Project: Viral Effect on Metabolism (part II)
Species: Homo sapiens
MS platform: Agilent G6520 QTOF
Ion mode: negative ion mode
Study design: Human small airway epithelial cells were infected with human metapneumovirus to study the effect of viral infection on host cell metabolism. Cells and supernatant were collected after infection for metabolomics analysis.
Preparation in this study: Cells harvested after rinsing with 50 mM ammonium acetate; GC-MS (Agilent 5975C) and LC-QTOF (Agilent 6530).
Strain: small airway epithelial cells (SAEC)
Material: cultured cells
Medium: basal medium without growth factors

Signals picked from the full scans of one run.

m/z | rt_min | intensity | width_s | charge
547.212 | 8.47 | 2.6e3 | 27 | -
516.934 | 8.47 | 1.7e3 | 27 | -
419.077 | 8.49 | 2.5e3 | 21 | -
590.253 | 8.49 | 1.7e3 | 27 | -
463.099 | 8.51 | 2.7e3 | 22 | -
480.961 | 8.51 | 2.0e3 | 30 | -
460.969 | 8.51 | 1.7e3 | 23 | -
432.950 | 8.52 | 2.7e3 | 24 | -
422.995 | 8.52 | 2.5e3 | 22 | -
401.022 | 8.52 | 2.1e3 | 24 | -
359.020 | 8.52 | 1.9e3 | 24 | -
507.061 | 8.54 | 1.8e3 | 29 | -
365.037 | 8.56 | 2.5e3 | 28 | -
311.021 | 8.56 | 2.3e3 | 9 | -
957.972 | 8.56 | 1.6e3 | 74 | -
287.100 | 8.56 | 1.6e3 | 19 | -
371.083 | 8.57 | 2.9e3 | 21 | -
436.124 | 8.57 | 1.7e3 | 22 | -
587.073 | 8.57 | 1.6e3 | 25 | -
518.931 | 8.57 | 1.6e3 | 23 | -
458.973 | 8.59 | 2.7e3 | 20 | -
637.075 | 8.59 | 2.7e3 | 9 | -
381.065 | 8.59 | 2.1e3 | 26 | -
337.048 | 8.59 | 2.0e3 | 24 | -
518.178 | 8.59 | 1.7e3 | 7 | -
1010.027 | 8.59 | 1.6e3 | 36 | -
491.144 | 8.59 | 1.6e3 | 26 | -
376.986 | 8.61 | 4.2e3 | 24 | -
458.977 | 8.61 | 2.1e3 | 14 | -
423.078 | 8.62 | 4.7e3 | 24 | -
399.033 | 8.62 | 3.1e3 | 25 | -
693.026 | 8.62 | 2.2e3 | 19 | -
450.164 | 8.64 | 3.1e3 | 26 | -
201.034 | 8.64 | 2.0e3 | 13 | -
779.233 | 8.64 | 1.8e3 | 19 | -
530.061 | 8.64 | 1.6e3 | 13 | -
364.116 | 8.66 | 3.3e3 | 21 | -
695.019 | 8.66 | 2.1e3 | 14 | -
422.073 | 8.66 | 1.6e3 | 14 | -
505.077 | 8.66 | 1.6e3 | 26 | -
